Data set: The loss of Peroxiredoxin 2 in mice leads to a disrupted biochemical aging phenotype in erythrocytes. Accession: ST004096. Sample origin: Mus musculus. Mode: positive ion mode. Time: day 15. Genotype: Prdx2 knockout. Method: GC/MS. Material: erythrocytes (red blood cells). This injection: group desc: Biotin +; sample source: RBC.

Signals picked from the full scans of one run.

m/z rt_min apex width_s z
57.1 15.25 7.5e4 10 -
205.5 15.26 2.4e5 5 -
95.7 15.26 2.0e5 2 -
91.2 15.26 8.3e4 2 -
222.2 15.26 8.1e4 3 -
251.9 15.27 7.2e4 2 -
133.8 15.27 7.3e4 1 -
266.2 15.28 1.2e5 5 -
163.1 15.28 1.1e5 7 -
218.9 15.28 8.4e4 3 -
116.3 15.28 7.7e4 2 -
195.1 15.28 1.4e5 2 -
248.8 15.28 8.9e4 2 -
329.0 15.28 7.4e4 3 -
71.9 15.29 1.2e5 5 -
239.1 15.29 9.9e4 2 -
162.6 15.29 8.5e4 2 -
121.2 15.29 7.5e4 2 -
203.1 15.30 8.3e4 3 -
181.1 15.30 7.2e4 2 -
280.3 15.30 2.3e5 5 -
431.2 15.30 1.1e5 3 -
428.6 15.30 8.3e4 2 -
145.2 15.30 8.2e4 7 -
343.1 15.30 2.3e5 13 -
204.3 15.31 1.1e5 4 -
196.9 15.31 9.0e4 1 -
340.4 15.31 1.2e5 2 -
97.0 15.31 8.0e4 1 -
179.3 15.31 7.8e4 1 -
284.4 15.32 7.4e4 1 -
115.1 15.32 9.3e4 2 -
190.1 15.32 7.5e4 7 -
97.8 15.32 7.4e4 1 -
204.6 15.33 1.8e5 2 -
55.1 15.33 1.1e5 3 -
386.7 15.33 7.2e4 2 -
253.1 15.34 1.7e5 4 -
220.8 15.34 1.7e5 3 -
241.2 15.34 7.4e4 1 1
82.0 15.34 7.0e4 1 -
428.0 15.35 7.5e4 3 -
279.5 15.35 1.5e5 4 -
219.3 15.35 1.4e5 1 -
117.1 15.35 1.1e5 3 -
248.7 15.35 9.7e4 1 -
253.4 15.35 9.8e4 2 -
325.5 15.36 1.3e5 2 -
146.2 15.36 1.6e5 4 -
293.0 15.36 7.7e4 2 -
145.6 15.37 1.0e5 3 -
205.6 15.37 1.8e5 2 -
194.1 15.37 1.0e5 3 -
75.4 15.37 9.4e4 1 -
264.6 15.37 8.7e4 2 -
339.5 15.37 8.4e4 6 -
252.2 15.37 7.7e4 2 -
280.2 15.37 1.9e5 1 -
354.7 15.37 1.3e5 1 -
97.2 15.37 9.2e4 1 -
210.1 15.37 8.5e4 2 -
323.9 15.37 7.1e4 2 -
190.2 15.38 9.8e4 2 -
148.8 15.38 9.6e4 3 -
268.1 15.38 9.0e4 6 -
221.2 15.39 3.2e5 6 -
222.1 15.39 1.0e5 3 -
277.5 15.40 8.4e4 1 -
296.1 15.40 7.4e4 2 -
87.1 15.40 7.3e4 5 -
134.1 15.40 1.1e5 4 -
284.2 15.40 9.2e4 3 -
428.6 15.40 1.4e5 1 -
417.0 15.40 7.9e4 2 -
69.1 15.40 7.1e4 2 -
95.6 15.41 1.7e5 2 -
197.2 15.41 1.5e5 13 -
96.7 15.41 1.1e5 1 -
416.1 15.41 7.7e4 1 -
77.0 15.41 7.1e4 7 -
324.2 15.42 8.4e4 2 -
385.1 15.42 7.2e4 1 -
89.1 15.42 7.1e4 1 -
269.1 15.42 1.0e5 2 -
430.7 15.42 9.9e4 1 -
105.0 15.42 7.2e4 9 -
202.6 15.42 7.0e4 3 -
354.5 15.42 1.1e5 2 -
211.0 15.42 7.2e4 2 -
132.4 15.43 1.3e5 1 -
81.2 15.43 8.5e4 2 -
294.8 15.43 8.1e4 1 -
97.2 15.43 9.0e4 2 -
72.4 15.44 3.4e5 2 -
265.1 15.44 2.4e5 5 -
177.1 15.44 1.6e5 8 -
356.1 15.44 1.3e5 10 -
431.2 15.44 7.2e4 2 -
149.1 15.44 1.4e5 5 -
132.0 15.44 9.4e4 1 -
